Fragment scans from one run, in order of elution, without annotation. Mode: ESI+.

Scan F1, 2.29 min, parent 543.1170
163.038[100%]
192.087[82%]
232.097[75%]
285.920[60%]
329.056[64%]
376.013[55%]
412.930[62%]
475.075[68%]
524.171[90%]
526.155[87%]

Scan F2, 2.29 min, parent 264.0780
147.059[45%]
162.078[98%]
163.084[33%]
202.088[32%]
204.100[57%]
206.082[54%]
218.081[41%]
220.095[40%]
245.095[30%]
246.111[100%]

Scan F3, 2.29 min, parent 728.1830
163.036[45%]
177.043[29%]
315.994[34%]
361.101[31%]
361.117[100%]
375.049[34%]
375.124[71%]
376.134[42%]
605.073[35%]
711.215[34%]

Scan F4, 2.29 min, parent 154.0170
69.044[27%]
81.043[18%]
113.964[16%]
127.056[26%]
128.053[39%]
129.062[51%]
130.063[15%]
130.071[15%]
136.050[42%]
138.065[100%]

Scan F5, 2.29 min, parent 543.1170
322.069[31%]
336.130[34%]
371.990[35%]
416.928[30%]
420.112[27%]
499.173[52%]
524.161[42%]
525.131[49%]
526.272[41%]
527.110[100%]

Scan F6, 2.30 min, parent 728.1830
163.043[34%]
195.088[22%]
199.088[22%]
259.025[19%]
260.005[18%]
296.015[29%]
361.107[98%]
375.042[18%]
375.126[100%]
376.131[29%]

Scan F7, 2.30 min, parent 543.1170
204.987[61%]
279.130[76%]
410.014[89%]
429.053[84%]
455.868[84%]
464.065[81%]
482.084[97%]
504.233[67%]
524.141[88%]
527.136[100%]

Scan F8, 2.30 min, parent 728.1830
195.084[32%]
199.071[25%]
361.112[100%]
375.064[27%]
375.131[64%]
376.128[34%]
377.147[39%]
413.061[38%]
552.053[24%]
567.089[28%]

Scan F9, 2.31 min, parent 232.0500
138.068[11%]
188.071[17%]
190.083[22%]
195.088[100%]
214.050[11%]
214.084[23%]
215.086[11%]
216.065[18%]
216.103[15%]
217.100[10%]

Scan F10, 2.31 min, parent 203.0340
134.060[64%]
161.069[70%]
175.090[100%]
176.070[60%]
185.074[76%]
186.055[90%]

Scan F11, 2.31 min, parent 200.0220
153.055[38%]
157.075[49%]
160.077[93%]
161.062[35%]
172.073[100%]
173.069[44%]
174.091[36%]
175.087[68%]
176.076[37%]
185.073[57%]

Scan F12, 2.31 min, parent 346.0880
302.141[27%]
328.108[31%]
328.127[33%]
328.150[26%]
329.116[29%]
329.145[21%]
330.098[48%]
330.134[100%]
331.131[26%]
346.086[42%]

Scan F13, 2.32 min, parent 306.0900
260.097[11%]
265.052[10%]
287.106[26%]
287.137[14%]
288.087[28%]
288.119[45%]
289.120[15%]
290.101[24%]
290.118[13%]
306.094[100%]

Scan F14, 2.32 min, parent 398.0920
336.117[33%]
338.107[32%]
341.114[24%]
361.108[100%]
379.132[30%]
380.115[71%]
381.108[29%]
382.096[29%]
382.126[55%]
382.154[24%]

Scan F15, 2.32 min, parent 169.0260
127.054[75%]
130.066[64%]
133.056[43%]
141.071[43%]
142.066[100%]
144.077[73%]
144.086[60%]
145.078[48%]
152.049[76%]
167.072[56%]

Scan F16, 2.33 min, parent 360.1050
169.045[18%]
199.081[13%]
300.122[14%]
341.114[18%]
342.093[11%]
342.131[43%]
343.132[23%]
344.114[36%]
344.157[12%]
360.105[100%]

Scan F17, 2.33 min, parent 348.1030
288.122[17%]
304.116[16%]
318.096[16%]
329.117[24%]
330.099[28%]
330.134[45%]
331.128[17%]
332.111[43%]
332.149[15%]
348.108[100%]

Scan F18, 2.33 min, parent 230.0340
160.073[71%]
184.076[79%]
186.056[99%]
188.071[76%]
190.086[57%]
202.086[100%]
203.091[81%]
212.073[64%]
214.086[81%]
215.094[84%]

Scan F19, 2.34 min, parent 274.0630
216.101[83%]
228.103[30%]
230.083[27%]
232.100[32%]
256.059[26%]
256.095[100%]
257.099[36%]
258.077[44%]
258.116[71%]
274.059[44%]

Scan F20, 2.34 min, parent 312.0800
268.098[36%]
270.109[37%]
282.113[33%]
294.115[74%]
295.109[36%]
296.092[100%]
297.092[45%]
297.129[47%]
298.117[43%]
312.075[47%]

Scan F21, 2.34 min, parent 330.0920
270.115[20%]
286.107[13%]
312.087[16%]
312.123[32%]
313.118[30%]
314.107[40%]
314.140[43%]
315.132[19%]
316.114[30%]
330.096[100%]

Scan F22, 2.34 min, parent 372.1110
243.109[26%]
328.106[27%]
340.120[23%]
353.115[25%]
354.098[36%]
354.134[100%]
355.139[21%]
356.113[59%]
356.143[27%]
357.139[25%]

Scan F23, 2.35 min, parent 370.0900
324.128[25%]
325.121[35%]
352.076[30%]
352.108[29%]
352.129[84%]
353.147[39%]
354.136[100%]
355.133[79%]
356.104[38%]
370.090[45%]

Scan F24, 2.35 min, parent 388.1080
199.033[58%]
215.054[80%]
369.149[72%]
370.134[100%]
371.130[71%]
371.160[67%]
372.100[53%]
372.152[53%]
373.108[52%]
373.140[52%]

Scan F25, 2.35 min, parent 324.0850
137.023[28%]
283.062[20%]
285.101[100%]
306.108[19%]
306.136[33%]
307.129[19%]
308.096[40%]
309.116[30%]
310.112[29%]
324.090[76%]

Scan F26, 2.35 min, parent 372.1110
244.080[19%]
353.128[23%]
354.133[73%]
355.038[19%]
355.127[40%]
356.111[39%]
356.158[24%]
357.113[27%]
358.125[22%]
372.107[100%]

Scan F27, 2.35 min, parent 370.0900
338.108[53%]
351.132[50%]
352.104[81%]
352.128[74%]
353.119[62%]
354.110[62%]
354.134[100%]
355.077[58%]
355.137[63%]
356.109[76%]

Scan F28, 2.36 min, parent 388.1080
177.053[43%]
199.035[45%]
215.050[94%]
342.138[45%]
370.101[53%]
370.129[88%]
371.136[68%]
372.118[41%]
372.147[100%]
373.083[48%]

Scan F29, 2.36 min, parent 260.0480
136.075[44%]
202.084[21%]
216.104[38%]
218.081[35%]
232.098[22%]
241.096[43%]
242.079[70%]
242.119[23%]
243.078[100%]
244.095[76%]

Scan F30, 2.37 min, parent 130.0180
77.038[40%]
103.053[62%]
104.048[100%]
105.056[42%]
106.062[20%]
107.063[45%]
117.058[16%]
117.067[24%]
118.052[16%]
128.046[22%]

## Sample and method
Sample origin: Lecanicillium psalliotae
Instrument: Xevo TQ MS
Study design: Pure cultures of the hyperparasitic fungus Lecanicillium psalliotae were grown on different solid substrates (oats, brown rice, white rice, coffee) to compare their metabolite profiles. Runs include blanks and a pooled QC.
Strain: H35
Medium: coffee
Study: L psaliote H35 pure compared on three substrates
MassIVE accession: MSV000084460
